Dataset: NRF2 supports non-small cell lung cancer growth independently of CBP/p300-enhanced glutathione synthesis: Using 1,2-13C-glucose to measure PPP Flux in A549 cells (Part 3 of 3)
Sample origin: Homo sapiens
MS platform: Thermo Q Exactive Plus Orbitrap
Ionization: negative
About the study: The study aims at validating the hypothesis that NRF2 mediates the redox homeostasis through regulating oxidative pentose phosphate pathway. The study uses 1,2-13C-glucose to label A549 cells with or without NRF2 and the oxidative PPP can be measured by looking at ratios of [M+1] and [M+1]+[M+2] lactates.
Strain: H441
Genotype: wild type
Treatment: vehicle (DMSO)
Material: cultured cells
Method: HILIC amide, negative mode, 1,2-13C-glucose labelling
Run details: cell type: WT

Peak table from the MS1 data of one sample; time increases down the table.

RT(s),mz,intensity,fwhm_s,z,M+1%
285,134.017,4.0e6,1,-,-
285,306.077,2.0e6,8,-,-
285,138.979,1.6e6,3,-,-
285,117.018,1.3e6,3,-,-
285,189.040,8.7e5,2,-,-
285,226.986,6.1e5,2,-,-
285,158.911,4.0e5,2,-,-
285,194.900,3.4e5,3,-,-
285,88.039,3.2e6,7,-,-
285,329.030,3.1e6,3,1,21
285,127.000,3.1e6,2,1,8
285,304.031,1.6e6,1,-,-
285,234.029,7.2e5,3,-,-
285,322.965,6.5e5,2,-,-
285,121.028,6.4e5,2,-,-
285,163.024,6.1e5,3,-,-
285,253.039,4.3e5,1,-,-
285,160.911,4.3e5,3,-,-
285,193.014,4.0e5,2,-,-
285,123.901,3.7e5,2,-,-
285,115.998,3.6e5,2,-,-
285,161.008,3.4e5,3,-,-
285,165.019,2.3e6,2,-,-
285,327.992,1.3e6,3,1,33
285,136.023,8.9e5,1,-,-
285,241.002,8.0e5,2,-,-
285,197.894,7.1e5,3,-,-
285,178.884,6.7e5,3,-,-
285,117.009,6.1e5,1,-,-
285,321.088,5.8e5,4,-,-
286,230.015,4.3e6,3,1,25
286,114.055,2.1e6,28,-,-
286,67.342,1.9e6,3,-,-
286,229.012,6.4e5,3,-,-
286,233.025,5.8e5,3,-,-
286,475.091,5.4e5,2,-,-
286,353.030,5.2e5,4,-,-
286,379.121,4.9e6,3,1,16
286,406.005,8.7e5,2,-,-
286,67.788,7.0e5,2,-,-
286,343.091,4.5e5,3,-,-
286,88.039,3.1e6,4,-,-
286,407.009,1.0e6,2,1,26
286,726.034,7.6e5,2,1,27
286,477.098,4.8e5,2,-,-
286,377.114,4.9e6,3,1,17
286,429.058,9.8e5,2,1,31
286,631.067,9.3e5,2,-,-
286,273.038,3.7e5,3,-,-
286,68.011,3.6e5,2,-,-
286,605.592,3.4e5,2,1,35
287,303.537,4.4e6,2,2,58
287,628.057,2.8e6,3,1,42
287,304.540,2.8e6,2,2,52
287,305.544,1.1e6,3,2,35
287,111.019,9.9e5,10,-,-
287,67.565,5.3e5,2,-,-
287,133.020,4.9e5,1,-,-
287,262.093,4.7e5,3,-,-
287,277.051,4.4e5,3,-,-
287,67.566,2.2e6,2,-,-
287,67.454,1.7e6,2,-,-
287,119.016,1.2e6,8,-,-
287,67.677,1.1e6,2,-,-
287,67.789,1.1e6,2,-,-
287,142.904,1.0e6,2,-,-
287,632.070,8.3e5,2,1,43
287,67.900,5.7e5,2,-,-
287,636.218,4.5e5,2,1,60
287,141.907,4.4e5,2,-,-
287,68.012,4.0e5,1,-,-
287,144.904,2.1e6,2,-,-
287,275.045,1.1e6,2,-,-
287,202.071,9.6e5,3,-,-
287,236.902,8.8e5,6,-,-
287,117.009,8.7e5,2,-,-
287,276.048,6.2e5,2,-,-
287,140.906,5.3e5,2,-,-
287,172.957,5.2e5,6,-,-
287,274.042,4.5e5,3,-,-
287,146.904,4.2e5,2,-,-
287,243.099,4.0e5,2,-,-
288,254.913,2.7e6,5,-,-
288,198.983,1.8e6,3,-,-
288,760.080,1.4e6,2,1,76
288,171.040,1.1e6,2,-,-
288,764.093,7.1e5,2,1,48
288,175.946,5.4e5,5,-,-
288,662.103,5.0e6,2,-,-
288,541.058,4.3e6,2,-,-
288,542.061,4.2e6,2,-,-
288,197.057,4.1e6,3,1,9
288,663.106,3.8e6,2,-,-
288,664.109,3.7e6,2,-,-
288,666.116,3.2e6,2,1,41
288,544.068,3.1e6,2,1,57
288,665.113,2.9e6,2,-,-
288,543.064,2.7e6,2,-,-
288,135.029,1.5e6,2,1,15
288,398.026,1.0e6,2,-,-
288,763.089,7.8e5,2,-,-
288,165.040,7.5e5,3,-,-
288,304.062,6.3e5,3,-,-
288,663.608,3.7e5,2,-,-
288,400.033,3.5e5,3,-,-
288,670.129,3.5e5,2,-,-
288,149.008,1.9e6,3,-,-
288,195.050,1.9e6,4,-,-
288,546.074,1.0e6,2,1,47
288,166.043,8.4e5,3,1,13
288,196.054,5.8e5,3,-,-
288,72.992,5.2e5,5,-,-
288,664.610,3.5e5,2,-,-
288,71.013,1.3e6,6,-,-
288,91.030,1.2e6,2,-,-
288,225.004,1.1e6,4,1,14
288,82.953,5.7e5,6,-,-
288,131.034,5.0e5,3,-,-
288,179.019,4.5e5,3,-,-
288,118.997,3.4e5,3,-,-
289,89.023,3.6e6,6,-,-
289,147.029,6.9e5,5,-,-
289,233.078,5.2e5,4,-,-
289,139.014,4.3e5,2,-,-
289,264.977,4.3e5,2,-,-
289,193.026,9.8e5,5,-,-
289,116.927,7.5e5,7,-,-
289,226.986,5.0e5,2,-,-
289,232.031,4.8e5,3,-,-
289,263.027,3.7e5,2,-,-
289,137.027,3.6e5,7,-,-
289,134.046,2.1e6,11,1,9
289,415.077,8.5e5,2,-,-
289,191.019,2.0e6,5,1,17
290,613.140,5.9e5,2,1,44
290,352.046,5.6e5,2,-,-
290,388.066,3.6e5,2,-,-
290,223.020,4.8e5,5,-,-
290,229.010,4.4e5,3,-,-
290,225.099,3.9e5,2,-,-
290,535.038,3.5e5,2,-,-
290,615.147,3.3e5,2,1,52
290,566.124,1.5e6,3,1,27
290,254.993,1.0e6,2,-,-
290,322.045,8.9e5,2,1,22
290,337.035,8.0e5,3,1,19
290,537.044,5.9e5,2,1,46
290,249.977,4.9e5,123,-,-
291,88.039,2.7e6,7,-,-
291,142.019,1.4e6,7,-,-
291,282.558,9.9e5,3,2,32
291,145.013,7.0e5,8,-,-
291,196.074,4.5e5,3,-,-
291,234.053,4.1e5,2,-,-
291,235.056,3.6e6,2,1,11
291,155.001,2.2e6,7,-,-
291,198.999,9.1e5,2,-,-
291,307.115,8.2e5,3,-,-
291,231.026,4.2e5,3,-,-
291,256.997,3.7e5,4,-,-
291,156.981,4.8e6,3,-,-
291,303.084,1.4e6,2,1,13
291,91.030,1.3e6,4,-,-
291,225.008,1.2e6,1,-,-
291,254.900,9.4e5,3,-,-
291,232.046,5.6e5,2,-,-
291,312.964,5.3e5,2,-,-
291,209.030,4.2e5,2,-,-
291,60.992,3.4e6,3,-,-
291,133.016,1.4e6,3,-,-
291,186.964,1.2e6,4,-,-
291,325.035,1.1e6,2,1,13
291,114.935,8.5e5,6,-,-
291,256.907,7.0e5,3,-,-
291,284.911,4.6e5,2,-,-
291,251.020,4.0e5,2,-,-
292,186.992,4.1e6,2,1,3
292,238.987,7.8e5,3,-,-
292,240.999,7.4e5,2,-,-
292,547.122,6.7e5,2,1,26
292,342.975,4.4e5,2,-,-
292,487.101,4.4e5,2,1,46
292,178.884,3.6e5,5,-,-
292,286.918,3.4e5,2,-,-
292,291.971,3.3e5,2,-,-
292,268.907,9.1e5,2,-,-
292,324.964,8.9e5,1,-,-
292,354.975,5.8e5,1,-,-
292,160.911,4.8e5,17,-,-
292,322.958,4.2e5,1,-,-
292,352.968,4.1e5,1,-,-
292,326.971,3.8e5,1,-,-
292,336.964,1.2e6,1,-,-
292,334.958,7.7e5,1,-,-
292,148.964,5.1e5,2,-,-
292,338.971,4.7e5,1,-,-
293,282.953,4.1e6,2,-,-
293,284.960,3.1e6,2,-,-
293,252.942,2.8e6,2,-,-
293,254.949,2.5e6,4,-,-
293,207.937,9.5e5,2,-,-
293,225.004,3.7e6,3,1,12
293,268.945,5.9e5,2,-,-
293,589.037,4.7e5,3,1,62
293,63.007,3.7e5,1,-,-
293,222.955,3.5e5,3,-,-
293,261.020,2.6e6,2,1,8
293,212.971,1.9e6,3,-,-
293,566.051,1.0e6,3,-,-
293,216.918,6.9e5,3,-,-
293,573.075,5.6e5,3,-,-
293,271.046,5.3e5,3,-,-
293,430.036,3.6e5,6,-,-
293,402.995,3.4e5,3,-,-
294,387.035,2.5e6,3,1,14
294,289.068,2.3e6,2,1,12
294,195.926,2.0e6,2,-,-
294,178.962,1.1e6,3,-,-
294,271.057,1.1e6,3,-,-
294,79.956,9.7e5,2,-,-
294,570.065,3.4e6,3,-,-
294,571.068,3.1e6,3,1,28
294,216.909,3.0e6,2,-,-
294,176.916,2.9e6,2,-,-
294,97.958,2.7e6,3,-,-
294,565.048,1.1e6,3,-,-
294,356.990,1.0e6,3,-,-
294,174.937,9.4e5,2,-,-
294,63.007,5.0e5,2,-,-
294,336.859,3.8e5,2,-,-
294,445.053,2.3e6,2,1,27
294,214.983,1.0e6,2,-,-
294,428.029,5.0e5,8,-,-
295,91.030,1.2e6,2,-,-
295,116.071,7.7e5,23,-,-
295,280.104,4.7e5,3,-,-
295,426.023,1.2e6,6,-,-
295,101.023,8.8e5,51,-,-
295,427.026,6.9e5,7,-,-
295,196.885,7.0e5,3,-,-
295,60.992,4.4e6,3,-,-
295,358.997,1.4e6,3,-,-
295,163.051,3.4e5,8,-,-
296,259.022,1.9e6,4,1,19
296,210.991,1.4e6,2,-,-
296,212.979,1.0e6,11,-,-
296,117.009,4.6e5,1,-,-
296,184.037,3.6e5,2,-,-
296,155.915,3.4e5,6,-,-
296,155.001,2.4e6,5,-,-
296,196.894,8.5e5,3,-,-
296,233.030,5.6e5,4,-,-
296,133.008,4.2e5,2,-,-
296,279.036,4.0e5,2,-,-
296,244.976,3.7e5,2,-,-
296,125.899,3.3e5,2,-,-
296,291.040,8.8e5,2,-,-
296,218.030,8.5e5,2,-,-
296,163.024,5.4e5,3,-,-
296,133.064,4.6e5,2,-,-
296,297.003,3.9e5,2,-,-
296,125.023,3.3e5,7,-,-
296,261.029,4.0e6,4,1,9
296,209.009,2.4e6,2,1,11
296,236.023,1.9e6,2,1,11
296,237.007,1.5e6,2,1,9
296,123.901,9.6e5,7,-,-
296,203.067,6.0e5,3,-,-
296,190.998,3.8e5,2,-,-
296,289.033,3.6e5,2,-,-
297,147.029,1.9e6,1,-,-
297,165.018,1.1e6,3,-,-
297,243.895,5.9e5,5,-,-
297,209.030,5.7e5,4,-,-
297,231.014,5.1e5,2,-,-
297,249.025,4.3e5,4,-,-
297,223.020,4.2e5,9,-,-
297,179.037,4.2e5,19,-,-
297,266.020,4.1e5,3,-,-
297,204.014,3.8e5,2,-,-
297,250.046,3.3e5,3,-,-
297,60.992,4.0e6,14,-,-
297,354.061,3.9e6,2,1,13
297,130.086,1.4e6,19,1,9
297,337.083,1.3e6,2,1,14
297,155.009,7.9e5,2,-,-
297,236.030,5.9e5,3,-,-
297,252.004,5.6e5,3,-,-
297,198.999,4.3e5,2,-,-
297,174.040,4.0e5,2,-,-
297,194.946,9.7e5,6,-,-
297,88.039,2.6e6,3,-,-
297,147.029,2.6e6,2,1,6
297,129.018,6.7e5,4,-,-
297,173.008,5.4e5,5,-,-
297,133.008,4.7e5,5,-,-
297,75.008,4.0e5,7,-,-
298,118.997,2.5e6,2,-,-
298,334.126,1.0e6,3,1,16
298,114.935,9.8e5,4,-,-
298,89.990,7.7e5,15,-,-
298,220.939,5.1e5,6,-,-
298,117.009,5.9e5,4,-,-
298,128.034,3.7e5,6,-,-
299,175.024,7.0e5,4,-,-
299,116.933,4.9e5,10,-,-
299,100.932,3.5e5,8,-,-
299,125.899,3.3e5,2,-,-
299,189.051,2.9e6,2,1,10
299,146.045,1.7e6,2,1,6
299,305.045,7.8e5,6,-,-
299,190.035,5.8e5,2,-,-
299,133.062,5.5e5,4,-,-
299,133.019,5.4e5,2,-,-
299,216.928,3.9e5,5,-,-
299,200.965,3.5e5,4,-,-
299,114.935,9.2e5,4,-,-
299,275.089,8.9e5,2,1,16
299,237.988,5.9e5,3,-,-
299,402.995,5.8e5,4,1,44
299,158.911,5.2e5,16,-,-
299,222.014,4.8e5,3,-,-
300,73.028,6.0e5,25,-,-
300,211.005,3.7e5,2,-,-
300,289.033,2.6e6,2,1,15
300,219.014,9.0e5,3,-,-
300,145.013,5.5e5,4,-,-
300,217.989,3.3e5,2,-,-
300,132.029,3.3e6,2,1,5
300,88.039,2.8e6,3,-,-
300,204.014,2.7e6,2,1,9
300,291.040,1.4e6,2,1,26
300,160.024,6.7e5,2,-,-
301,338.067,3.0e6,3,1,12
301,224.971,2.9e6,3,-,-
301,149.008,1.6e6,3,-,-
301,555.083,3.8e5,2,-,-
301,406.062,4.2e5,3,-,-
301,134.017,5.0e6,1,-,-
301,195.992,3.8e6,2,1,6
301,261.029,3.6e6,3,1,7
301,363.020,2.8e6,3,-,-
301,347.046,1.0e6,3,-,-
301,203.014,7.5e5,3,-,-
301,451.036,4.1e5,2,-,-
301,169.992,3.9e5,3,-,-
301,264.039,4.0e6,3,-,-
301,96.959,3.5e6,1,-,-
301,210.991,1.5e6,2,1,8
301,355.038,1.3e6,3,-,-
301,530.089,7.6e5,2,-,-
301,152.985,7.1e5,2,-,-
301,527.079,6.7e5,2,-,-
301,74.023,5.2e5,5,-,-
301,117.009,5.0e5,2,-,-
301,553.075,5.0e5,2,-,-
301,259.023,4.6e5,3,-,-
301,287.025,4.3e5,3,-,-
302,61.987,1.2e6,9,-,-
302,364.968,1.0e6,3,1,15
302,322.054,5.1e5,3,-,-
302,158.938,3.5e5,8,-,-
302,170.009,4.7e5,2,-,-
302,213.999,4.3e5,2,-,-
302,157.013,3.9e5,3,-,-
302,241.994,3.4e5,2,-,-
302,96.959,3.5e6,1,-,-
302,261.073,1.4e6,2,1,16
302,262.021,6.0e5,2,-,-
302,385.002,5.9e5,3,-,-
302,105.037,4.2e5,7,-,-
302,115.039,4.9e5,28,-,-
302,234.025,4.5e5,2,-,-
302,132.964,4.3e5,3,-,-
303,127.000,2.6e6,5,-,-
303,82.953,5.2e5,9,-,-
303,112.984,4.3e5,9,-,-
303,504.148,4.2e5,1,-,-
303,304.553,4.2e5,2,-,-
303,98.024,3.4e5,5,-,-
303,94.979,5.0e5,10,-,-
303,233.030,4.7e5,2,-,-
303,290.052,3.7e5,1,-,-
303,114.935,8.1e5,2,-,-
303,243.895,8.8e5,1,-,-
303,200.965,8.8e5,1,-,-
303,110.969,6.6e5,1,-,-
303,155.915,4.7e5,1,-,-
303,448.109,3.6e5,2,-,-
304,123.901,8.5e5,11,-,-
304,113.034,4.9e5,3,-,-
304,247.057,4.5e6,2,1,13
304,89.023,4.5e6,1,1,9
304,229.046,2.0e6,3,1,15
304,135.029,1.7e6,2,1,14
304,117.009,1.5e6,5,1,16
304,323.078,4.1e5,3,-,-
305,71.013,2.1e6,4,-,-
305,132.029,1.7e6,3,1,13
305,319.044,8.6e5,2,1,34
